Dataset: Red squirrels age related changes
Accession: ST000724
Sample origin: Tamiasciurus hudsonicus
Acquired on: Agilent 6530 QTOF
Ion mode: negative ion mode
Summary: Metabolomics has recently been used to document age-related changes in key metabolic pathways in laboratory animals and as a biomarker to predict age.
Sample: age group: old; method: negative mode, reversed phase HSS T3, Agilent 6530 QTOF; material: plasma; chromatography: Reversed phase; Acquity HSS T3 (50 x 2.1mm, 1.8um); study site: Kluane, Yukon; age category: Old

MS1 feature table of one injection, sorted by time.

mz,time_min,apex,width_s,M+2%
471.009,8.72,3.5e3,11,-
157.086,8.73,2.7e3,7,-
471.075,8.73,2.7e3,5,40
245.139,8.74,5.3e3,4,-
201.112,8.75,1.7e3,6,-
204.066,8.76,8.8e3,5,-
199.098,8.77,1.6e3,5,-
439.106,8.80,1.5e3,9,-
164.928,8.81,1.6e3,18,-
535.183,8.83,1.9e3,5,-
405.118,8.84,8.7e3,5,-
145.086,8.85,2.4e3,4,-
219.123,8.86,3.5e3,5,-
217.108,8.87,4.7e3,5,-
257.819,8.87,2.6e3,17,-
143.071,8.87,1.6e3,9,-
215.092,8.88,1.5e3,9,-
236.092,8.90,8.8e3,5,-
275.105,8.90,1.5e3,4,-
359.128,8.93,1.9e3,6,-
179.055,8.95,1.4e3,17,-
134.865,8.97,2.8e3,20,-
205.839,8.97,2.7e3,17,-
325.092,8.97,1.7e3,5,-
255.822,8.98,2.4e3,17,-
287.064,8.99,1.7e3,8,-
492.203,8.99,1.7e3,6,-
509.238,9.03,1.4e3,4,-
159.102,9.05,8.4e3,5,-
477.107,9.06,2.4e3,5,-
507.992,9.06,1.6e3,5,-
775.249,9.06,1.6e3,4,39
717.289,9.07,8.7e3,3,14
483.125,9.07,3.3e3,5,-
509.990,9.07,1.8e3,5,26
348.318,9.07,1.6e3,3,-
405.111,9.08,9.5e3,6,29
473.025,9.08,2.3e3,5,80
785.232,9.08,1.7e3,3,-
473.093,9.09,2.3e3,6,-
219.123,9.15,1.8e3,6,-
161.045,9.22,2.1e3,252,-
429.176,9.25,1.6e3,5,-
363.178,9.29,1.5e3,3,-
207.051,9.30,1.7e3,43,-
179.043,9.30,1.6e3,5,-
435.131,9.31,2.1e3,4,-
529.265,9.33,6.4e3,6,7
140.986,9.35,3.4e3,589,-
247.118,9.36,1.5e3,6,-
261.135,9.40,3.1e3,5,-
242.944,9.42,1.5e3,55,-
297.098,9.44,2.2e3,5,-
349.107,9.46,1.8e3,5,-
229.108,9.46,1.5e3,4,-
207.931,9.47,1.4e3,52,-
313.129,9.48,1.4e3,6,-
215.129,9.50,1.4e3,5,-
529.266,9.51,3.9e3,5,10
201.113,9.54,1.9e3,5,-
345.134,9.55,1.9e3,5,18
309.077,9.57,6.9e3,6,-
164.927,9.60,1.8e3,125,-
401.180,9.60,1.7e3,6,-
229.108,9.65,1.9e3,5,-
345.154,9.66,4.8e3,5,33
185.082,9.67,2.3e3,5,-
265.075,9.68,2.8e3,10,-
175.097,9.71,5.9e3,6,-
491.157,9.73,2.0e3,5,-
261.134,9.74,3.1e3,4,-
189.113,9.77,4.6e3,5,-
230.082,9.77,3.3e3,6,-
229.119,9.80,3.8e3,4,-
281.127,9.81,2.2e3,8,-
213.125,9.81,1.6e3,9,-
231.134,9.82,4.3e3,8,-
313.138,9.83,2.3e3,8,-
171.102,9.84,2.5e3,9,-
203.128,9.84,1.4e3,5,-
317.116,9.85,1.5e3,6,-
535.182,9.86,2.5e3,4,-
239.090,9.86,1.8e3,6,-
299.169,9.91,1.4e3,3,-
259.119,9.92,2.7e3,6,-
207.050,9.93,1.5e3,90,-
525.235,9.97,1.5e3,6,-
489.140,10.01,1.9e3,5,-
477.177,10.03,2.2e3,5,-
527.250,10.03,1.8e3,5,-
185.082,10.05,1.5e3,5,-
487.304,10.09,1.5e3,5,-
523.219,10.10,5.0e3,6,-
281.082,10.10,2.4e3,6,-
533.167,10.13,2.8e3,4,-
249.080,10.13,2.4e3,11,-
515.283,10.16,1.8e3,6,-
317.115,10.16,1.5e3,5,-
327.145,10.18,1.6e3,5,-
189.113,10.20,5.6e3,5,-
205.839,10.22,3.4e3,109,-
345.153,10.23,1.8e3,7,-
187.097,10.24,2.1e3,7,-
537.267,10.24,1.4e3,5,-
306.138,10.26,2.4e3,5,-
200.128,10.27,1.5e3,5,-
132.867,10.29,2.0e3,303,-
213.073,10.34,1.4e3,6,-
515.285,10.38,2.3e3,5,-
243.124,10.42,2.0e3,4,-
349.150,10.44,1.8e3,5,-
102.957,10.45,1.9e3,93,-
178.977,10.46,2.5e3,110,-
168.101,10.47,1.4e3,4,-
245.139,10.50,1.4e3,11,-
343.140,10.50,2.0e3,6,-
242.944,10.50,1.5e3,50,-
295.117,10.51,1.6e3,6,-
188.070,10.60,1.7e3,5,-
236.993,10.65,3.3e3,5,-
135.045,10.66,2.3e3,5,-
247.022,10.67,4.2e3,6,-
523.219,10.70,1.5e3,6,-
541.134,10.70,1.6e3,5,-
243.123,10.74,2.6e3,5,-
525.235,10.76,5.0e3,5,11
257.819,10.80,3.3e3,106,-
581.294,10.80,1.4e3,4,36
591.323,10.80,1.7e3,4,-
219.847,10.80,1.5e3,94,-
180.973,10.81,2.1e3,131,-
207.930,10.81,1.6e3,67,-
487.306,10.82,6.8e3,6,33
313.129,10.85,4.2e3,5,-
343.138,10.85,2.1e3,5,-
359.134,10.86,7.5e3,5,-
207.836,10.86,3.3e3,108,-
242.944,10.86,1.4e3,4,-
589.196,10.87,1.5e3,9,-
349.106,10.88,8.8e3,5,34
363.180,10.91,2.1e3,5,-
425.145,10.92,3.5e3,5,-
311.962,10.95,6.0e3,6,71
277.068,10.95,3.7e3,6,-
271.050,10.95,3.6e3,6,-
347.939,10.95,3.4e3,5,-
515.287,10.95,3.1e3,5,-
276.993,10.95,2.9e3,7,-
441.150,10.95,2.6e3,5,-
435.134,10.95,2.4e3,5,-
267.039,10.95,2.3e3,8,-
188.225,10.95,1.6e3,5,-
223.074,10.95,9.8e3,5,40
419.167,10.95,7.8e3,4,-
125.097,10.95,4.8e3,5,-
413.151,10.95,4.0e3,4,-
349.936,10.95,3.4e3,6,35
399.170,10.95,2.2e3,4,-
247.154,10.95,1.6e3,5,-
428.115,10.95,1.4e3,4,-
245.056,10.97,4.7e3,6,44
164.836,11.00,1.5e3,16,-
525.234,11.03,2.2e3,5,-
149.060,11.05,2.1e3,6,-
321.135,11.14,2.8e3,5,-
245.138,11.14,2.2e3,6,-
485.167,11.15,2.8e3,5,-
245.141,11.15,2.2e3,6,-
359.171,11.23,5.7e3,5,-
271.117,11.26,2.0e3,8,-
239.096,11.26,2.1e3,10,-
509.239,11.32,3.3e3,5,-
635.349,11.32,2.5e3,4,-
413.168,11.34,3.0e3,11,-
387.167,11.35,2.0e3,10,-
423.203,11.36,2.0e3,4,-
665.287,11.36,1.4e3,4,-
359.171,11.37,3.4e3,5,-
249.080,11.44,1.5e3,12,-
309.102,11.46,1.4e3,14,-
164.927,11.47,1.6e3,33,-
242.945,11.51,1.6e3,59,-
529.265,11.51,1.8e3,5,-
134.866,11.54,2.1e3,142,-
485.166,11.56,2.4e3,5,-
265.106,11.58,2.0e3,6,-
193.087,11.61,4.2e3,5,-
347.184,11.61,3.4e3,4,-
199.098,11.61,3.2e3,6,-
621.217,11.66,2.1e3,5,-
413.144,11.69,2.6e3,7,-
353.233,11.71,3.6e3,5,-
527.250,11.71,2.9e3,9,-
265.105,11.73,1.8e3,5,-
207.930,11.76,1.5e3,49,-
359.171,11.77,3.9e3,5,-
679.376,11.80,2.9e3,5,-
313.187,11.83,1.9e3,5,-
341.127,11.83,1.4e3,12,-
203.128,11.86,2.1e3,6,-
